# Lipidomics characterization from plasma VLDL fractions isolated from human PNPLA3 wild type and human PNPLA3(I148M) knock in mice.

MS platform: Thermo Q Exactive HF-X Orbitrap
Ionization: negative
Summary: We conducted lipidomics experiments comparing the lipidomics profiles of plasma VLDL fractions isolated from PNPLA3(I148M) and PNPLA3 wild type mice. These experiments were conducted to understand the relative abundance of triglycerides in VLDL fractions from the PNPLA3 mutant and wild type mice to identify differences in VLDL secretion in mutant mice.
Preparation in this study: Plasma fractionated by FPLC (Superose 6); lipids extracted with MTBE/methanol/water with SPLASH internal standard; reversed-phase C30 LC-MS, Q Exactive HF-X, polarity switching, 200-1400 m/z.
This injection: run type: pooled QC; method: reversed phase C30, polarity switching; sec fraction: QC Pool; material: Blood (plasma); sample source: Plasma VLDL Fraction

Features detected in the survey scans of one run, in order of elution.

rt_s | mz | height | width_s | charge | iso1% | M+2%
1318 | 715.614 | 1.1e5 | 8 | - | - | -
1318 | 304.126 | 1.0e5 | 13 | - | - | -
1318 | 427.106 | 1.0e5 | 5 | - | - | -
1318 | 315.143 | 1.0e5 | 13 | - | - | -
1319 | 353.955 | 3.7e5 | 6 | - | - | -
1319 | 374.907 | 2.8e5 | 8 | - | - | -
1319 | 355.087 | 2.4e5 | 7 | - | - | -
1319 | 204.970 | 2.2e5 | 8 | - | - | -
1319 | 637.616 | 2.0e5 | 8 | - | - | -
1319 | 443.152 | 1.9e5 | 7 | - | - | -
1319 | 264.934 | 1.8e5 | 8 | - | - | -
1319 | 279.010 | 1.6e5 | 6 | - | - | -
1319 | 489.930 | 1.5e5 | 7 | - | - | -
1319 | 331.113 | 1.4e5 | 3 | - | - | -
1319 | 357.078 | 1.4e5 | 9 | - | - | -
1319 | 775.792 | 1.3e5 | 10 | - | - | -
1319 | 791.788 | 1.3e5 | 12 | 1 | 63 | -
1319 | 367.907 | 1.3e5 | 9 | - | - | -
1319 | 400.910 | 1.3e5 | 7 | - | - | -
1319 | 225.114 | 1.3e5 | 5 | - | - | -
1319 | 321.944 | 1.3e5 | 6 | - | - | -
1319 | 666.651 | 1.3e5 | 7 | - | - | -
1319 | 402.986 | 1.2e5 | 8 | - | - | -
1319 | 468.898 | 1.2e5 | 5 | - | - | -
1319 | 208.049 | 1.2e5 | 8 | - | - | -
1319 | 280.967 | 1.2e5 | 14 | - | - | -
1319 | 280.899 | 1.1e5 | 4 | - | - | -
1319 | 435.894 | 1.0e5 | 5 | - | - | -
1319 | 356.979 | 1.0e5 | 5 | - | - | -
1319 | 562.943 | 1.0e5 | 9 | - | - | -
1319 | 737.582 | 9.4e4 | 15 | - | - | -
1319 | 490.859 | 9.4e4 | 7 | - | - | -
1319 | 633.620 | 9.4e4 | 3 | - | - | -
1319 | 398.887 | 9.3e4 | 8 | - | - | -
1319 | 244.056 | 3.5e5 | 6 | - | - | -
1319 | 396.891 | 2.7e5 | 6 | - | - | -
1319 | 608.608 | 1.9e5 | 17 | - | - | -
1319 | 346.998 | 1.9e5 | 7 | - | - | -
1319 | 300.082 | 1.4e5 | 12 | - | - | -
1319 | 278.111 | 1.3e5 | 28 | - | - | -
1319 | 553.523 | 1.2e5 | 25 | - | - | -
1319 | 706.718 | 1.2e5 | 11 | - | - | -
1319 | 847.850 | 1.1e5 | 3 | - | - | -
1319 | 710.648 | 1.1e5 | 14 | - | - | -
1319 | 376.904 | 1.0e5 | 4 | - | - | -
1319 | 246.121 | 9.4e4 | 41 | - | - | -
1320 | 442.895 | 2.4e5 | 7 | - | - | -
1320 | 280.090 | 2.3e5 | 7 | - | - | -
1320 | 286.027 | 1.7e5 | 6 | - | - | -
1320 | 244.106 | 1.5e5 | 31 | - | - | -
1320 | 439.889 | 1.3e5 | 8 | - | - | -
1320 | 380.961 | 1.2e5 | 9 | - | - | -
1320 | 819.819 | 1.2e5 | 8 | - | - | -
1320 | 266.075 | 1.1e5 | 8 | - | - | -
1320 | 467.948 | 2.2e5 | 6 | - | - | -
1320 | 226.963 | 1.6e5 | 8 | - | - | -
1320 | 314.953 | 1.6e5 | 7 | - | - | -
1320 | 736.586 | 1.5e5 | 5 | - | - | -
1320 | 514.894 | 1.3e5 | 7 | - | - | -
1320 | 334.998 | 1.3e5 | 5 | - | - | -
1320 | 257.126 | 1.2e5 | 24 | - | - | -
1320 | 458.392 | 1.2e5 | 15 | - | - | -
1320 | 384.921 | 1.1e5 | 9 | - | - | -
1320 | 247.980 | 1.1e5 | 13 | - | - | -
1320 | 429.136 | 1.1e5 | 4 | - | - | -
1320 | 361.148 | 1.1e5 | 10 | - | - | -
1320 | 578.869 | 1.1e5 | 3 | - | - | -
1320 | 400.109 | 1.0e5 | 8 | - | - | -
1320 | 744.599 | 1.0e5 | 9 | - | - | -
1321 | 274.977 | 1.4e5 | 10 | - | - | -
1321 | 469.914 | 1.1e5 | 9 | - | - | -
1321 | 255.110 | 9.6e4 | 9 | - | - | -
1321 | 249.214 | 2.0e5 | 26 | - | - | -
1321 | 421.943 | 1.6e5 | 8 | - | - | -
1321 | 358.086 | 1.1e5 | 39 | - | - | -
1321 | 789.808 | 1.1e5 | 14 | - | - | -
1321 | 1011.872 | 9.7e4 | 7 | - | - | -
1321 | 538.960 | 9.5e4 | 7 | - | - | -
1321 | 762.603 | 1.5e5 | 8 | - | - | -
1321 | 510.882 | 1.4e5 | 12 | - | - | -
1321 | 286.116 | 1.1e5 | 16 | - | - | -
1321 | 414.985 | 1.0e5 | 5 | - | - | -
1322 | 854.962 | 1.2e5 | 70 | - | - | -
1322 | 300.132 | 1.1e5 | 8 | - | - | -
1323 | 609.586 | 1.7e5 | 15 | - | - | -
1323 | 248.932 | 1.3e5 | 5 | - | - | -
1323 | 429.357 | 1.0e5 | 31 | - | - | -
1323 | 384.948 | 1.4e5 | 3 | - | - | -
1324 | 426.404 | 1.0e5 | 3 | - | - | -
1324 | 472.408 | 9.0e4 | 18 | - | - | -
1324 | 719.588 | 9.4e4 | 5 | - | - | -
1325 | 248.830 | 1.1e5 | 4 | - | - | -
1325 | 345.983 | 1.1e5 | 5 | - | - | -
1325 | 548.883 | 9.7e4 | 21 | - | - | -
1325 | 765.734 | 1.1e5 | 43 | - | - | -
1326 | 542.855 | 1.1e5 | 15 | - | - | -
1326 | 458.895 | 1.4e5 | 31 | - | - | -
1326 | 821.796 | 9.1e4 | 10 | - | - | -
1327 | 814.602 | 1.2e5 | 13 | - | - | -
1327 | 248.936 | 1.2e5 | 5 | - | - | -
1327 | 426.985 | 9.2e4 | 3 | - | - | -
1328 | 239.129 | 1.2e5 | 29 | - | - | -
1328 | 249.115 | 9.2e4 | 7 | - | - | -
1328 | 556.871 | 1.3e5 | 42 | - | - | -
1329 | 248.949 | 2.7e5 | 9 | - | - | -
1329 | 637.594 | 9.6e4 | 3 | - | - | -
1329 | 384.948 | 1.1e5 | 3 | - | - | -
1329 | 372.127 | 1.0e5 | 5 | - | - | -
1330 | 428.964 | 1.9e5 | 17 | - | - | -
1330 | 247.094 | 1.1e5 | 17 | - | - | -
1330 | 738.707 | 1.1e5 | 21 | - | - | -
1331 | 286.116 | 9.6e4 | 3 | - | - | -
1332 | 490.962 | 9.8e4 | 5 | - | - | -
1333 | 798.608 | 9.5e4 | 4 | - | - | -
1333 | 637.595 | 1.1e5 | 6 | - | - | -
1333 | 920.909 | 1.1e5 | 7 | - | - | -
1334 | 249.009 | 1.6e5 | 9 | - | - | -
1334 | 426.951 | 9.9e4 | 6 | - | - | -
1335 | 248.997 | 4.0e5 | 10 | - | - | -
1335 | 501.441 | 1.1e5 | 8 | - | - | -
1335 | 793.765 | 1.1e5 | 14 | - | - | -
1335 | 486.952 | 1.1e5 | 34 | - | - | -
1336 | 543.027 | 2.4e5 | 17 | - | - | -
1336 | 682.643 | 1.6e5 | 14 | - | - | -
1336 | 470.913 | 1.2e5 | 7 | - | - | -
1336 | 588.835 | 1.4e5 | 14 | - | - | -
1336 | 284.943 | 1.1e5 | 9 | - | - | -
1336 | 426.985 | 1.0e5 | 9 | - | - | -
1337 | 248.932 | 1.3e5 | 10 | - | - | -
1337 | 460.892 | 1.2e5 | 6 | - | - | -
1338 | 304.126 | 9.5e4 | 8 | - | - | -
1338 | 201.113 | 9.3e4 | 18 | - | - | -
1338 | 227.115 | 1.0e5 | 8 | - | - | -
1338 | 443.373 | 9.3e4 | 25 | - | - | -
1339 | 248.828 | 1.3e5 | 23 | - | - | -
1339 | 262.124 | 9.4e4 | 8 | - | - | -
1339 | 453.432 | 4.0e5 | 195 | - | - | -
1339 | 442.895 | 2.2e5 | 9 | - | - | -
1339 | 540.509 | 1.4e5 | 13 | - | - | -
1339 | 421.942 | 1.3e5 | 7 | - | - | -
1339 | 365.135 | 1.3e5 | 6 | - | - | -
1339 | 820.823 | 1.2e5 | 5 | - | - | -
1339 | 278.111 | 1.2e5 | 29 | - | - | -
1339 | 248.831 | 1.1e5 | 3 | - | - | -
1339 | 831.856 | 1.1e5 | 9 | - | - | -
1339 | 457.919 | 9.9e4 | 7 | - | - | -
1339 | 402.985 | 9.7e4 | 24 | - | - | -
1339 | 727.601 | 9.4e4 | 14 | - | - | -
1339 | 665.649 | 3.1e5 | 5 | 1 | 43 | -
1339 | 483.443 | 3.0e5 | 49 | - | - | -
1339 | 705.714 | 2.6e5 | 6 | - | - | -
1339 | 637.616 | 2.3e5 | 9 | - | - | -
1339 | 693.678 | 2.0e5 | 10 | 1 | 46 | -
1339 | 596.572 | 2.0e5 | 15 | - | - | -
1339 | 204.970 | 1.8e5 | 8 | - | - | -
1339 | 775.792 | 1.7e5 | 8 | - | - | -
1339 | 250.161 | 1.6e5 | 9 | - | - | -
1339 | 314.109 | 1.5e5 | 10 | - | - | -
1339 | 525.490 | 1.4e5 | 8 | - | - | -
1339 | 568.540 | 1.4e5 | 7 | - | - | -
1339 | 919.906 | 1.3e5 | 22 | - | - | -
1339 | 262.990 | 1.3e5 | 22 | - | - | -
1339 | 247.980 | 1.2e5 | 14 | - | - | -
1339 | 764.759 | 1.2e5 | 17 | - | - | -
1339 | 229.037 | 1.2e5 | 5 | - | - | -
1339 | 512.478 | 1.1e5 | 23 | - | - | -
1339 | 790.812 | 1.0e5 | 10 | - | - | -
1339 | 873.902 | 1.0e5 | 14 | - | - | -
1339 | 385.135 | 9.8e4 | 15 | - | - | -
1339 | 298.958 | 9.7e4 | 4 | - | - | -
1339 | 915.950 | 9.4e4 | 5 | - | - | -
1339 | 372.126 | 9.3e4 | 10 | - | - | -
1340 | 523.510 | 3.8e5 | 9 | - | - | -
1340 | 306.919 | 3.6e5 | 8 | - | - | -
1340 | 537.526 | 3.6e5 | 25 | - | - | -
1340 | 411.385 | 2.8e5 | 8 | - | - | -
1340 | 310.931 | 2.6e5 | 7 | - | - | -
1340 | 399.960 | 2.5e5 | 6 | - | - | -
1340 | 652.635 | 2.4e5 | 9 | - | - | -
1340 | 636.639 | 2.3e5 | 10 | - | - | -
1340 | 678.686 | 2.0e5 | 5 | - | - | -
1340 | 396.891 | 1.9e5 | 7 | - | - | -
1340 | 721.709 | 1.6e5 | 7 | - | - | -
1340 | 386.130 | 1.5e5 | 16 | - | - | -
1340 | 581.554 | 1.5e5 | 13 | - | - | -
1340 | 609.586 | 1.4e5 | 24 | 1 | 60 | -
1340 | 401.926 | 1.4e5 | 7 | - | - | -
1340 | 357.077 | 1.3e5 | 8 | - | - | -
1340 | 435.894 | 1.3e5 | 8 | - | - | -
1340 | 859.887 | 1.2e5 | 14 | - | - | -
1340 | 510.882 | 1.2e5 | 19 | - | - | -
1340 | 380.961 | 1.2e5 | 6 | - | - | -
1340 | 257.126 | 1.1e5 | 19 | - | - | -
1340 | 375.164 | 1.1e5 | 36 | - | - | -
1340 | 402.885 | 1.1e5 | 6 | - | - | -
1340 | 744.599 | 1.1e5 | 9 | - | - | -
1340 | 875.881 | 1.1e5 | 3 | 1 | 75 | -
1340 | 376.904 | 1.1e5 | 4 | - | - | -
1340 | 229.937 | 1.0e5 | 6 | - | - | -
1340 | 356.978 | 1.0e5 | 5 | - | - | -
